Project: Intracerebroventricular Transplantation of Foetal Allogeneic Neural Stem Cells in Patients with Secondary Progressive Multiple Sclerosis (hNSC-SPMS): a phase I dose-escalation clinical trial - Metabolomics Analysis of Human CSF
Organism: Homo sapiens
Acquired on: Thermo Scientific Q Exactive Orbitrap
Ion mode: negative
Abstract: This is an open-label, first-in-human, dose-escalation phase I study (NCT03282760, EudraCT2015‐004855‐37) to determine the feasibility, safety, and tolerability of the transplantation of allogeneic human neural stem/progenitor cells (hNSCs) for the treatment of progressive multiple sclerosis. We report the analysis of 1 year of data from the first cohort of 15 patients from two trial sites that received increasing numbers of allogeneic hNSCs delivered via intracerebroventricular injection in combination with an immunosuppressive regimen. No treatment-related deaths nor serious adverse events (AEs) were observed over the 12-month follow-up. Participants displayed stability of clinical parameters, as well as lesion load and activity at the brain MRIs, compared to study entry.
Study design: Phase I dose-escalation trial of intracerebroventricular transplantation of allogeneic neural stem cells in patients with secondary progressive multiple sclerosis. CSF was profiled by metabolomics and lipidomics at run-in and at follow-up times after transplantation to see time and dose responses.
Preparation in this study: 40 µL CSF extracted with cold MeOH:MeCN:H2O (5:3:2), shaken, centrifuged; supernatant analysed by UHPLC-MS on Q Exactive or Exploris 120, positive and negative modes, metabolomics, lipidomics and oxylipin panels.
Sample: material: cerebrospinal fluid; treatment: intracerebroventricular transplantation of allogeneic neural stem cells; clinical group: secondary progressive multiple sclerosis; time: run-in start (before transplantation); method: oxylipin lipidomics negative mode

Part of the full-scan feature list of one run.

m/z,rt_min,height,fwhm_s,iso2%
291.0162,3.11,7.3e4,3,-
300.0430,3.11,4.8e4,3,-
439.9228,3.11,4.2e4,2,-
289.1061,3.11,3.4e4,7,-
359.0221,3.11,2.3e4,2,-
407.9395,3.11,2.2e4,2,-
365.0347,3.11,2.1e4,2,-
239.0925,3.11,9.5e4,3,-
181.8968,3.11,4.0e4,64,-
195.1022,3.11,3.1e4,3,-
237.1132,3.12,2.4e4,3,-
249.1133,3.13,5.4e4,6,-
221.1181,3.15,1.2e5,7,-
218.1185,3.15,5.4e4,3,-
252.1065,3.15,3.3e4,3,-
115.9195,3.18,2.3e5,88,-
259.1192,3.18,2.0e4,4,-
223.1337,3.20,2.0e5,3,-
473.2395,3.20,4.6e4,2,-
427.2339,3.20,3.2e4,2,-
315.1815,3.22,8.4e4,4,-
215.1650,3.22,5.2e4,11,-
209.1543,3.22,1.2e5,4,-
253.1446,3.22,7.8e4,4,-
373.0454,3.26,3.1e5,5,18
479.9441,3.26,2.8e4,3,-
193.0864,3.27,9.2e4,3,-
301.0238,3.27,4.6e4,6,-
205.9879,3.27,3.9e4,69,-
427.0326,3.27,3.1e4,5,-
271.1917,3.27,2.9e4,10,-
299.0268,3.27,2.7e5,5,-
297.5824,3.27,9.0e4,2,-
300.0258,3.27,6.2e4,5,-
593.1229,3.27,4.9e4,97,-
255.0546,3.27,4.2e4,2,-
204.9400,3.27,3.0e4,49,-
359.0030,3.27,2.9e4,2,-
204.9801,3.27,2.9e4,66,-
411.9797,3.27,2.8e4,2,-
150.9819,3.27,2.8e4,70,-
152.0708,3.27,2.0e4,62,-
316.0570,3.28,2.1e5,2,-
368.9770,3.28,1.9e5,2,45
684.0356,3.28,1.5e5,2,-
439.9228,3.28,1.3e5,3,83
301.0407,3.28,9.7e4,2,-
359.0218,3.28,9.4e4,2,-
434.9912,3.28,7.9e4,2,-
371.9754,3.28,7.5e4,2,-
292.0148,3.28,6.0e4,2,-
296.5092,3.28,5.7e4,2,-
405.0893,3.28,5.1e4,2,-
372.9730,3.28,4.4e4,2,-
407.9402,3.28,4.1e4,2,-
355.0289,3.28,4.0e4,2,-
559.9967,3.28,3.9e4,2,-
399.0100,3.28,3.9e4,2,-
405.0275,3.28,3.5e4,2,-
215.0534,3.28,3.5e4,27,-
458.0010,3.28,3.4e4,2,-
443.9166,3.28,2.9e4,3,-
453.0124,3.28,2.6e4,2,-
409.9319,3.28,2.1e4,1,-
389.0769,3.28,2.1e4,11,-
407.0688,3.28,3.5e5,2,12
385.0229,3.28,2.6e5,3,13
320.0328,3.28,2.4e5,2,-
416.9619,3.28,1.8e5,2,48
686.0113,3.28,1.7e5,2,39
375.0246,3.28,1.4e5,2,13
461.9599,3.28,1.3e5,2,48
287.0446,3.28,1.1e5,2,-
227.1650,3.28,1.1e5,7,-
272.9926,3.28,1.1e5,2,-
154.9463,3.28,9.2e4,2,-
357.0142,3.28,8.7e4,3,-
301.0058,3.28,8.3e4,2,-
208.9751,3.28,7.8e4,2,-
321.0302,3.28,7.6e4,2,-
227.9860,3.28,7.3e4,2,-
401.9508,3.28,6.7e4,3,-
421.0844,3.28,6.5e4,2,-
454.9816,3.28,6.4e4,1,-
245.9965,3.28,5.6e4,2,-
293.0128,3.28,5.6e4,2,-
441.9021,3.28,5.5e4,3,-
527.0210,3.28,5.1e4,1,-
400.9894,3.28,4.9e4,2,-
451.9310,3.28,4.8e4,2,-
431.0306,3.28,4.6e4,3,-
406.9311,3.28,4.4e4,2,-
420.9585,3.28,4.3e4,2,-
228.9835,3.28,4.2e4,2,-
405.0530,3.28,4.2e4,2,-
264.0304,3.28,4.0e4,35,-
561.9754,3.28,3.9e4,2,-
139.0060,3.28,3.7e4,73,-
393.0533,3.28,3.6e4,2,-
271.2282,3.28,3.6e4,96,-
